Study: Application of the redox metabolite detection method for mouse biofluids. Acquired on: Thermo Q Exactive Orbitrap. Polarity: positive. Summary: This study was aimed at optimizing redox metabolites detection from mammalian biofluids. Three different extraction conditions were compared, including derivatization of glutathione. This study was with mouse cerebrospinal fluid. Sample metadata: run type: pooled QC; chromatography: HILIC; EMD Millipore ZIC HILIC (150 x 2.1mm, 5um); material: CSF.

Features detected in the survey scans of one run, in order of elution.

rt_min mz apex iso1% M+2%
13.65 141.066 1.9e4 - -
13.65 181.122 1.8e4 - -
13.69 465.376 2.3e4 - -
13.69 118.068 2.1e4 - -
13.69 239.128 2.0e4 - -
13.72 140.959 3.7e4 - -
13.72 154.086 2.3e4 - -
13.72 142.086 2.2e4 - -
13.72 180.044 2.2e4 - -
13.72 120.024 1.9e4 - -
13.76 185.092 4.8e4 - -
13.76 252.123 2.3e4 - -
13.76 111.117 2.2e4 - -
13.76 445.119 2.1e4 - -
13.76 422.337 2.0e4 - -
13.76 166.046 1.9e4 - -
13.76 136.076 1.7e4 - -
13.80 125.038 3.6e4 - -
13.80 409.183 3.2e4 - -
13.80 225.196 2.6e4 - -
13.80 230.139 2.0e4 - -
13.83 197.008 3.5e4 - -
13.83 173.153 2.7e4 - -
13.83 116.002 2.3e4 - -
13.87 220.133 3.2e4 - -
13.87 322.909 2.9e4 - -
13.87 305.268 2.7e4 - -
13.87 124.041 2.6e4 - -
13.87 109.101 2.5e4 - -
13.87 183.149 2.5e4 - -
13.87 304.936 2.4e4 - -
13.87 488.300 2.3e4 - -
13.87 157.028 2.2e4 - -
13.87 194.154 2.1e4 - -
13.87 380.336 1.9e4 - -
13.87 170.925 1.8e4 - -
13.87 84.044 1.8e4 - -
13.90 139.050 5.5e4 - -
13.90 86.060 3.7e4 - -
13.94 96.957 6.5e4 - -
13.94 142.086 2.2e4 - -
13.94 254.175 1.7e4 - -
13.98 98.984 4.1e4 - -
13.98 158.173 2.7e4 - -
13.98 280.162 2.5e4 - -
13.98 183.138 2.3e4 - -
13.98 278.268 1.8e4 - -
13.98 121.101 1.7e4 - -
14.01 172.133 9.1e4 - -
14.01 277.179 2.7e4 - -
14.01 100.039 2.3e4 - -
14.01 708.487 2.1e4 - -
14.01 368.424 2.0e4 - -
14.01 297.057 2.0e4 - -
14.01 155.081 1.9e4 - -
14.04 317.149 2.1e4 - -
14.06 125.038 3.2e4 - -
14.06 191.103 2.4e4 - -
14.09 267.112 2.7e4 - -
14.09 158.117 2.5e4 - -
14.09 221.017 2.0e4 - -
14.11 209.074 3.9e4 - -
14.11 226.086 3.3e4 - -
14.11 297.040 3.0e4 - -
14.11 223.096 2.0e4 - -
14.14 154.123 4.6e4 - -
14.14 84.081 4.3e4 - -
14.14 266.078 3.3e4 - -
14.14 468.388 2.9e4 - -
14.14 331.016 2.5e4 - -
14.14 374.062 2.5e4 - -
14.14 363.046 2.3e4 - -
14.14 261.121 2.3e4 - -
14.14 291.023 1.9e4 - -
14.14 452.880 1.9e4 - -
14.14 196.133 1.8e4 - -
14.16 169.095 8.5e4 - -
14.16 231.069 6.4e4 - -
14.16 129.102 5.4e4 - -
14.16 199.091 4.5e4 - -
14.16 355.154 4.1e4 - -
14.16 476.394 3.6e4 - -
14.16 449.366 3.2e4 - -
14.16 225.052 2.6e4 - -
14.16 141.066 2.1e4 - -
14.16 230.175 2.1e4 - -
14.16 166.086 1.7e4 - -
14.19 150.128 4.0e4 - -
14.19 177.109 3.1e4 - -
14.19 249.067 2.2e4 - -
14.19 84.044 2.0e4 - -
14.22 159.157 2.6e4 - -
14.22 137.116 1.8e4 - -
14.24 126.066 1.9e4 - -
14.27 164.128 2.3e4 - -
14.27 512.415 1.8e4 - -
14.27 133.101 1.7e4 - -
14.29 145.170 3.4e4 - -
14.29 333.334 3.0e4 - -
14.29 106.086 2.4e4 - -
